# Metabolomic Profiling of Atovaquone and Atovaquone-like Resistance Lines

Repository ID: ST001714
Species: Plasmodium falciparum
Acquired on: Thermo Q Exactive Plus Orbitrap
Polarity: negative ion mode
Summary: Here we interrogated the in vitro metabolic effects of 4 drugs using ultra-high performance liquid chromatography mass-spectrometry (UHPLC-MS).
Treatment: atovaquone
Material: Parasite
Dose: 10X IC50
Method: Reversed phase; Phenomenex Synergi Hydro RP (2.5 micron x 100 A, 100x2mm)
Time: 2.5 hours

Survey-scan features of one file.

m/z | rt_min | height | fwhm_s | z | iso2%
485.432 | 19.27 | 1.0e5 | 7 | - | -
555.475 | 19.27 | 1.0e5 | 6 | 1 | -
627.532 | 19.27 | 1.0e5 | 5 | - | -
331.216 | 19.27 | 1.0e5 | 7 | - | -
260.187 | 19.28 | 2.3e5 | 6 | - | -
663.470 | 19.28 | 1.6e5 | 6 | 1 | -
663.507 | 19.28 | 1.6e5 | 4 | 1 | -
665.523 | 19.28 | 1.4e5 | 5 | 1 | -
594.413 | 19.28 | 1.1e5 | 9 | 1 | -
680.596 | 19.28 | 9.0e4 | 6 | - | -
719.534 | 19.29 | 1.2e5 | 6 | 1 | -
611.538 | 19.29 | 1.1e5 | 6 | 1 | -
432.331 | 19.30 | 4.0e5 | 9 | 1 | -
667.502 | 19.30 | 3.8e5 | 7 | - | -
662.585 | 19.30 | 2.1e5 | 6 | 1 | -
252.161 | 19.30 | 1.6e5 | 8 | - | -
362.235 | 19.30 | 1.4e5 | 6 | 1 | -
753.257 | 19.30 | 8.9e4 | 6 | - | -
435.287 | 19.31 | 3.8e5 | 6 | 1 | -
703.539 | 19.31 | 3.4e5 | 5 | 1 | -
453.370 | 19.31 | 2.6e5 | 7 | 1 | -
431.335 | 19.31 | 2.1e5 | 7 | - | -
263.213 | 19.31 | 1.6e5 | 7 | - | -
672.460 | 19.31 | 9.2e4 | 3 | - | -
325.214 | 19.32 | 1.6e5 | 9 | - | -
304.192 | 19.32 | 1.5e5 | 6 | - | -
717.518 | 19.32 | 1.2e5 | 5 | - | -
372.250 | 19.32 | 1.1e5 | 17 | - | -
324.219 | 19.33 | 4.0e5 | 9 | 1 | -
301.250 | 19.33 | 9.1e4 | 8 | - | -
335.271 | 19.34 | 5.7e5 | 7 | 1 | -
636.533 | 19.34 | 3.7e5 | 5 | 1 | -
537.402 | 19.35 | 1.4e5 | 5 | 1 | -
362.217 | 19.35 | 8.9e4 | 8 | - | -
566.418 | 19.36 | 1.9e5 | 5 | 1 | -
951.257 | 19.36 | 1.7e5 | 8 | 1 | -
333.201 | 19.36 | 1.0e5 | 6 | - | -
536.371 | 19.37 | 6.6e5 | 7 | 1 | -
355.224 | 19.37 | 2.8e5 | 8 | 1 | -
280.179 | 19.37 | 2.0e5 | 6 | - | -
